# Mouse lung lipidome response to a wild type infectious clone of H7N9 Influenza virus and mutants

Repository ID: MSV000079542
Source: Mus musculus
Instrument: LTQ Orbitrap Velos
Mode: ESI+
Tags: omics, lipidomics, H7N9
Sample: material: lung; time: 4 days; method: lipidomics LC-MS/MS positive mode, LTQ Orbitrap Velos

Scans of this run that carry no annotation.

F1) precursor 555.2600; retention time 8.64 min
strong (>30%): 497.2193 537.0333
medium (5-30%): 235.1488 341.2588 443.2664 466.1118 479.1992 482.5683 492.3880 495.1540 510.2268 518.9286 520.1685 538.1690
weak (<5%): 195.0169 313.1251 320.1304 473.4391 491.3563 499.1024

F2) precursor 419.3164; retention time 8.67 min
strong (>30%): 127.1259 275.0641 293.1206 301.0722 401.1456
medium (5-30%): 71.0325 148.9482 244.9713 265.2443 274.1772 301.7048 313.0519 356.2131 361.3166 363.1397 374.1341 375.2087 377.2055 377.9362 383.2280 402.1275
weak (<5%): 275.9475 335.9650 373.2430 376.2957

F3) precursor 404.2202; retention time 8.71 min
strong (>30%): 341.1080 359.0919 386.1162 387.1666
medium (5-30%): 112.9738 157.0812 241.1721 307.2846 313.2542 323.2014 325.2722 327.1986 330.1906 344.2952 346.1683 359.8075
weak (<5%): 123.1296 165.0899

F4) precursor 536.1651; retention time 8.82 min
strong (>30%): 149.0450 281.0515 299.0621 344.9766
medium (5-30%): 147.0657 167.0555 184.0732 221.0845 223.0635 225.0429 239.0951 326.9659 341.0186 359.0287 415.0371

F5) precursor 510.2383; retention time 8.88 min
strong (>30%): 331.1309 387.1938 433.1543 465.1803
medium (5-30%): 369.1832 377.0919 409.1183

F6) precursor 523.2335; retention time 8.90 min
strong (>30%): 465.1464
medium (5-30%): 460.2806 463.4538 477.5299 478.2856 504.3484 505.3349
weak (<5%): 479.3562 506.3708

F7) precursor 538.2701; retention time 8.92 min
strong (>30%): 149.0449 281.0511 282.0521 283.0485 299.0615 300.0633 301.0592 346.9751 417.0353
medium (5-30%): 150.0436 151.0417 167.0555 169.0518 184.0732 221.0848 223.0662 225.0582 239.0934 328.9626 343.0152 344.9768 345.9785 359.0287 361.0264 415.0342 416.0366 451.1643 505.1042

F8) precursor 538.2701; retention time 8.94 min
strong (>30%): 505.0759 521.1275
medium (5-30%): 281.0758 282.9655 465.1396 493.3083 520.4329

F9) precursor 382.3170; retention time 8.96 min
strong (>30%): 103.0577 175.1009
medium (5-30%): 319.1976 337.1902 364.2181 365.2218
weak (<5%): 324.2542

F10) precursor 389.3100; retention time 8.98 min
strong (>30%): 332.0925 333.0763 389.3077
medium (5-30%): 85.1100 145.0365 210.1948 312.2528 326.2200 329.2750 330.1901 344.2360
weak (<5%): 146.0371 311.3301 371.2003

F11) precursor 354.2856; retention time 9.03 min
strong (>30%): 103.0481 175.0690 337.1818
medium (5-30%): 309.2291 336.3495

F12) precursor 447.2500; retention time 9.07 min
strong (>30%): 141.1290 289.0826 431.0240
medium (5-30%): 99.0765 273.2417 307.2310 311.3264 342.9934 366.1963 384.0788 391.1831 401.2165 402.3144 429.1210 430.1222
weak (<5%): 403.1049 403.7172 431.7794

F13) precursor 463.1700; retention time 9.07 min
strong (>30%): 407.1023 463.1653
medium (5-30%): 275.0081 351.0396

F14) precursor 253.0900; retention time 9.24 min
strong (>30%): 211.1490 235.2281
medium (5-30%): 169.0865 195.0455 207.2608
weak (<5%): 183.1143

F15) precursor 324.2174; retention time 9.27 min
strong (>30%): 279.1118
medium (5-30%): 264.0874 306.1907 307.2313
weak (<5%): 266.8730 288.0790

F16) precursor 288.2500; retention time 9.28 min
strong (>30%): 106.0865 227.2008 288.2535
medium (5-30%): 178.0711
weak (<5%): 270.2433

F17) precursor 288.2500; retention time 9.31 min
strong (>30%): 106.0932 227.1950
medium (5-30%): 88.1130 270.2363 271.2466

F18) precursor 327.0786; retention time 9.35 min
strong (>30%): 250.9501
medium (5-30%): 104.9991 174.9321 267.2151 291.1412 309.1476
weak (<5%): 227.1820 253.1761 285.1423

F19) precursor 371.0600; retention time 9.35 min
strong (>30%): 195.0361
medium (5-30%): 116.9682 268.9500 310.9973 329.0077
weak (<5%): 353.0444 371.0555

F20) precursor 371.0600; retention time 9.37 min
strong (>30%): 128.9930 146.9777 241.1635 259.1527 328.9682
medium (5-30%): 195.0240 268.2117 295.0539 310.9925 315.1882 326.2867 352.2836 353.2386 355.1628
weak (<5%): 111.0737

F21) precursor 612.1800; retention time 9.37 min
strong (>30%): 149.0450 221.0845 223.0806 281.0510 285.0094 286.0099 287.0068 299.0620 301.0598 355.0700 356.0713 357.0678 402.9838
medium (5-30%): 151.0412 167.0553 222.0848 239.0953 241.0934 266.9986 268.9962 282.0460 283.0489 300.0611 346.9749 417.0350 420.9953 430.4821 539.5406

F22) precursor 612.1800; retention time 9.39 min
strong (>30%): 355.0555 356.0290 357.0280
medium (5-30%): 221.0551 283.1071 357.9622 567.3512 579.2180 594.3439 595.2274
weak (<5%): 371.1569 373.1197 491.1971 549.3672

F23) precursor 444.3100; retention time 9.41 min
strong (>30%): 381.3429 399.3224 426.2286
medium (5-30%): 109.1303 135.0016 151.1761 169.1592 197.1251 253.1978 307.2555 339.1229 341.2332 345.2869 363.2312 365.1508 380.7104 385.0670 386.2706 403.3553 408.4373 427.3109
weak (<5%): 209.1635 211.1295 241.7811 384.1361

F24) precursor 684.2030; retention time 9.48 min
strong (>30%): 149.0450 221.0845 225.0428 341.0182 355.0702 359.0292 429.0890
medium (5-30%): 167.0562 239.0950 281.0518 285.0104 299.0625 400.9847 418.9962 474.9998
weak (<5%): 223.0635

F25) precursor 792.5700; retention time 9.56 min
strong (>30%): 607.5826
medium (5-30%): 605.6208 606.5868 651.5779

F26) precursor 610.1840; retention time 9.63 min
strong (>30%): 355.0700
medium (5-30%): 149.0450 221.0843 239.0950 281.0515 285.0099 299.0619 400.9848 415.0372 418.9952
weak (<5%): 344.9767

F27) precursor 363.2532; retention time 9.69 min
strong (>30%): 99.1195 247.0736 345.2595
medium (5-30%): 148.9206 265.1248
weak (<5%): 331.0437 346.1684 363.2552

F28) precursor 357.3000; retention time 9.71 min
strong (>30%): 115.0893 245.1735 339.1325
medium (5-30%): 87.1153 113.1363 133.0036 227.1842 257.1596 265.1205 269.2075 294.2251 297.1875 297.9403 312.2406 315.9113 321.2473 340.2336
weak (<5%): 250.1492 255.2521 283.1148 348.7693

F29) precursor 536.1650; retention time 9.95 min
strong (>30%): 149.0450 281.0515 299.0621 415.0371
medium (5-30%): 167.0554 221.0845 223.0636 239.0951 326.9655 341.0182 344.9765 359.0287
weak (<5%): 147.0656 225.0430

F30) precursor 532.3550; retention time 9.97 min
strong (>30%): 375.1724
medium (5-30%): 319.1096 431.2347

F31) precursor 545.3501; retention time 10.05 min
strong (>30%): 487.2697 500.3800 527.3316
medium (5-30%): 128.0489 193.2433 202.9862 214.9628 274.2832 277.2089 327.1643 339.2591 351.1172 391.3378 403.2553 408.3653 425.3170 426.9282 439.3244 462.1806 464.2534 482.5445 485.4627 489.2030 499.5357 500.9812 509.1249 517.6533 528.2888

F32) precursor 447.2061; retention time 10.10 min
strong (>30%): 141.1541 289.0578 311.3267 353.1861 391.1000 431.1655
medium (5-30%): 99.0934 149.0467 210.9971 273.1968 307.1734 354.1046 389.0516 392.0888 402.2019 429.1740 430.1516
weak (<5%): 335.2481 342.9467 384.4030 401.4928

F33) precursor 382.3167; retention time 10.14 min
strong (>30%): 103.0433 175.0291 337.2685 365.2639
medium (5-30%): 319.2220 322.1048 323.2034 336.2756 347.0147 364.1700
weak (<5%): 211.2226 308.1250

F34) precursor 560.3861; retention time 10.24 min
strong (>30%): 461.1927 497.2334 515.3124 542.3136 543.3441
medium (5-30%): 122.9638 184.0662 211.1314 247.1866 331.2320 353.1861 361.2924 373.1797 417.2742 419.3373 443.3684 455.3378 479.2647 484.1048 486.2520 487.4409 497.9130 500.4339 502.0702 502.9525 523.1978 524.2346 525.1533

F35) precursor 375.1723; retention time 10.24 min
strong (>30%): 263.0471 319.1100 375.1727

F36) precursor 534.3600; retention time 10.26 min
strong (>30%): 376.1758 377.1787 433.2410
medium (5-30%): 320.1126 375.1721 432.2385 489.3036
weak (<5%): 321.1162 431.2359

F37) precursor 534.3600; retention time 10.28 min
strong (>30%): 489.2943
medium (5-30%): 432.2644 433.2368 488.4024
weak (<5%): 489.9166

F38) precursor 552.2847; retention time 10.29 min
strong (>30%): 451.1644
medium (5-30%): 331.1307 387.1935 395.1017 433.1538

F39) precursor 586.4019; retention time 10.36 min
strong (>30%): 487.2979 568.3042
medium (5-30%): 431.4012 481.4752 505.4533 523.3149 541.3927 545.3479 569.4092
weak (<5%): 297.0301

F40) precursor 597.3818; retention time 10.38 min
strong (>30%): 356.0717 516.5669 537.3534 541.3504 552.0748 579.4602 580.3201
medium (5-30%): 195.1974 295.3556 352.2539 355.0821 407.2104 412.4336 417.9164 433.1153 449.3098 452.0750 456.5399 471.2220 476.3835 477.1872 498.5116 538.4286 539.3646 561.2407 567.2455 571.0308 597.3837

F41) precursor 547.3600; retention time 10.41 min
strong (>30%): 488.3137 502.2252 529.1634
medium (5-30%): 291.1330 353.2812 362.3169 442.2320 456.1813 484.3565 487.1721 489.3438 491.2262 515.2162 530.3061
weak (<5%): 361.3185 449.2818 466.3376 500.6653 538.5651

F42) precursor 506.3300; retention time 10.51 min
strong (>30%): 376.1756 377.1785 433.2406 461.2212 489.3040
medium (5-30%): 195.0028 375.1703 432.2380
weak (<5%): 97.0650 312.2632

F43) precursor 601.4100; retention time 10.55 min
strong (>30%): 115.1232
medium (5-30%): 93.0708 103.8922 198.9728 207.9072 328.7541 397.9598 509.2065 545.1818 588.5970

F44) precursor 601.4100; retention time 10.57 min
strong (>30%): 487.0678 488.4051 502.0548 509.2856 527.2062 541.3229 542.5923 543.2862 545.2723 556.2609 560.3371 583.1581 584.2884
medium (5-30%): 198.9611 253.0136 310.3045 405.2956 437.8325 468.4624 480.1718 503.2793 538.2780 544.6104 546.2677 557.6816 563.2841 570.1772 571.8484

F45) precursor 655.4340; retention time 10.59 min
strong (>30%): 545.3901 597.4757
medium (5-30%): 145.0853 341.4021 371.3162 461.3553 470.3751 509.4177 519.3163 559.5585 574.6254 581.8065 596.6837 598.2058 599.3646 611.4555 619.4946 627.2029 637.5131
weak (<5%): 169.0936 267.3281 288.8811 324.3296 553.4075 610.7134 638.9764

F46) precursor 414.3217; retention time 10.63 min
strong (>30%): 193.2069 211.1356 355.2009
medium (5-30%): 85.0723 97.1098 109.1132 111.1357 123.0029 137.1385 144.8969 212.0620 217.1756 235.1653 253.1866 337.3430 351.2556 369.1787 396.1672 397.2432
weak (<5%): 333.2663

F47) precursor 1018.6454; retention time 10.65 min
strong (>30%): 531.3559 532.3740 1018.6431
medium (5-30%): 415.0585 458.4299 572.4528 583.2379 615.7327 632.3503 708.3661 727.6873 765.4551 776.7139 785.6469 838.2948 840.2025 850.6499 870.6941 878.5532 914.3038 920.7769 936.9753 956.2743 960.9175 969.6359 976.2050 1000.7014 1001.4036

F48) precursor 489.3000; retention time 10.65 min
strong (>30%): 376.1757 377.1786
medium (5-30%): 319.1112 320.1134 321.1157 375.1724 433.2420

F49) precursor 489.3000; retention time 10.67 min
strong (>30%): 432.2768 433.2191
medium (5-30%): 376.1856 377.1700
weak (<5%): 433.9109

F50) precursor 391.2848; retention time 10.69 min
strong (>30%): 113.1126 148.9890 279.1182
medium (5-30%): 166.9608 261.0746 373.3502

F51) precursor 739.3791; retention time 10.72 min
strong (>30%): 554.3795 658.5895 678.7522 679.4689 681.5424 703.3711 720.8853 721.5170
medium (5-30%): 194.9965 253.3176 369.3539 399.1363 458.8882 465.1375 483.8779 515.3613 552.5959 592.1079 603.0742 611.2385 618.2593 624.6638 627.4473 647.1924 652.3909 694.8412 711.6978 722.5349
